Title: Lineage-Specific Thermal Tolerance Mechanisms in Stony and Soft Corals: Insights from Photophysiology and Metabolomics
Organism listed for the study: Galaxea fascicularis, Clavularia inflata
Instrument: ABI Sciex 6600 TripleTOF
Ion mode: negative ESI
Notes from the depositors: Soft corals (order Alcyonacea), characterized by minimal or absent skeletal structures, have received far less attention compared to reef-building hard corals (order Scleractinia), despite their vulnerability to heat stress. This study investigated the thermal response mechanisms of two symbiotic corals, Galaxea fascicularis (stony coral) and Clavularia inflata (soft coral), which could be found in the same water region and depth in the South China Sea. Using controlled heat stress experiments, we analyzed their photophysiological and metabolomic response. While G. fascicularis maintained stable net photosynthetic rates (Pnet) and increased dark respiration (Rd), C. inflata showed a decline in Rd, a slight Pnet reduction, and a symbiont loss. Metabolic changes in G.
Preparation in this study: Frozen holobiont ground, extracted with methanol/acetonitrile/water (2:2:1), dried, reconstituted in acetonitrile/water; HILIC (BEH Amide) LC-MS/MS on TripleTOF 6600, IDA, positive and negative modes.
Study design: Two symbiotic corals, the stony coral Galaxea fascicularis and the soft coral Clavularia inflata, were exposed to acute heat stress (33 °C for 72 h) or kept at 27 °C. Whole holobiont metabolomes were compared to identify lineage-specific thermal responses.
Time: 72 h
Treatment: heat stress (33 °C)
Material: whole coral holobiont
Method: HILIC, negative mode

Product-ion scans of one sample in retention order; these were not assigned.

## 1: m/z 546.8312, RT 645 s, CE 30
strong (>30%): 484.817 146.967
medium (5-30%): 528.863 528.829 510.837 510.795 443.860 443.823 404.865 61.991
weak (<5%): 265.150

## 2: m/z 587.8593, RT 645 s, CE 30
strong (>30%): 569.842 551.846 484.808 466.863
medium (5-30%): 569.821 551.814 551.793 507.838 502.823 468.881 466.906 466.824 464.878 463.931 440.793 422.872 422.852 405.843 146.964 127.984 61.991
weak (<5%): 452.057

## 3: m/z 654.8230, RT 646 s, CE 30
strong (>30%): 551.854 466.873 466.848
medium (5-30%): 636.828 569.870 507.842 484.885 466.913 146.966

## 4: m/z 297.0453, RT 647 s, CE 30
strong (>30%): 264.980 260.940 183.008 61.990
medium (5-30%): 278.926 149.010 59.017 44.998

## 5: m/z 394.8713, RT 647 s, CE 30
strong (>30%): 194.908 116.929 59.014
medium (5-30%): 358.828 336.896 318.895 318.876 311.176 310.881 298.881 276.872 197.093 61.989 60.995

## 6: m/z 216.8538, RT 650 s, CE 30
strong (>30%): 199.849 137.024 116.928
medium (5-30%): 189.937 180.946 154.891 137.049 135.026 127.028 127.021 99.925 76.970 61.990 59.014 45.996
weak (<5%): 98.949 68.015 44.999

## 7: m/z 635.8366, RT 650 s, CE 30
strong (>30%): 599.905 554.831 465.869 447.881 146.975

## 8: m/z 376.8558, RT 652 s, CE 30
strong (>30%): 340.869
medium (5-30%): 358.890 340.916 296.863 281.252 274.878 265.151 258.925 257.925 248.974 220.145 146.966 116.927 80.917 61.989 60.992 59.013
weak (<5%): 292.889 248.986 220.153 146.961 43.001

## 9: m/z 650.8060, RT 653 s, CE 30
strong (>30%): 632.833 614.874 614.794 570.827 565.844 547.816 146.969
medium (5-30%): 632.968 632.804 451.824 446.887 116.935 61.990

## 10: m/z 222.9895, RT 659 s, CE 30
strong (>30%): 206.993 180.986 138.949 138.912 74.993 61.987
medium (5-30%): 136.003 98.948 96.964 66.001 59.015 43.001

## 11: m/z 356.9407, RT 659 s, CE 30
strong (>30%): 61.988
medium (5-30%): 294.907 276.882 257.938 257.925 188.941 59.014
weak (<5%): 338.910 280.911 146.969 116.924

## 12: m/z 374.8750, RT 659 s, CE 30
strong (>30%): 146.966 61.989 59.014
medium (5-30%): 331.137 312.872 258.938 116.928 78.917 60.996

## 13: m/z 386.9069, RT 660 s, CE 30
strong (>30%): 283.960 262.946 59.014
medium (5-30%): 350.914 282.965 216.879 184.934 61.989
weak (<5%): 60.998 60.991

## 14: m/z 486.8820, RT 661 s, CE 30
strong (>30%): 468.867 146.966
medium (5-30%): 450.844 424.853 424.829 387.898 383.869 320.866 316.890 298.878 231.940 116.930 61.988 59.013
weak (<5%): 469.147 468.761 406.860 383.882 354.849 194.916

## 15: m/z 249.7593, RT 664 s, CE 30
strong (>30%): 61.987

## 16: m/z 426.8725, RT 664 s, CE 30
strong (>30%): 61.991 59.013
medium (5-30%): 201.905 146.969

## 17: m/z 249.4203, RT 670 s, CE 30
strong (>30%): 248.978

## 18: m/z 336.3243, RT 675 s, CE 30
strong (>30%): 336.320 294.136
medium (5-30%): 274.889 266.047 229.929 116.931 61.989 58.028 41.999

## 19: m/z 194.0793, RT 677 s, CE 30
strong (>30%): 194.081
medium (5-30%): 61.988 59.014

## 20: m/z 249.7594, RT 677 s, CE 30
strong (>30%): 61.988

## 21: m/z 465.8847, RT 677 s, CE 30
strong (>30%): 380.835 362.903 318.901 305.818 146.961
medium (5-30%): 465.890

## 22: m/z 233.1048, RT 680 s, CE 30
strong (>30%): 214.912 196.906 154.947
medium (5-30%): 218.126 145.029 142.924 136.931 83.052 81.036 76.967 61.990

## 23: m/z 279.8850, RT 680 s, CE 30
strong (>30%): 176.895 61.989
medium (5-30%): 194.908 159.890 135.973
weak (<5%): 114.023

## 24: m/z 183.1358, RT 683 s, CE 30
strong (>30%): 153.007 137.011 123.006 109.018 95.013 68.997
medium (5-30%): 123.014 112.000 96.963 79.020 65.002 61.990 57.038 51.026 45.000 42.000 41.016
weak (<5%): 124.018 112.012 75.962 65.997 59.986

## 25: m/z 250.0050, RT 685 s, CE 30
strong (>30%): 235.122 61.989

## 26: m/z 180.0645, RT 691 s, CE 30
strong (>30%): 79.957
medium (5-30%): 122.031 95.976 61.988 59.014
weak (<5%): 162.028 150.029 135.042 115.938 109.043 96.970 94.984 94.036 68.021 65.997 63.966 45.995 42.000

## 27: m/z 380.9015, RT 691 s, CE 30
strong (>30%): 362.898 318.888 194.905
medium (5-30%): 337.323 318.924 297.141 285.263 256.880 235.101 61.988 59.014 43.000
weak (<5%): 201.076 96.955

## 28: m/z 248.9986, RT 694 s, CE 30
strong (>30%): 248.980

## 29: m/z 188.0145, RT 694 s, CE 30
strong (>30%): 125.895 99.930
medium (5-30%): 61.988

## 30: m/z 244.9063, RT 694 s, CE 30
strong (>30%): 226.952 208.941 138.940 61.988
medium (5-30%): 166.987
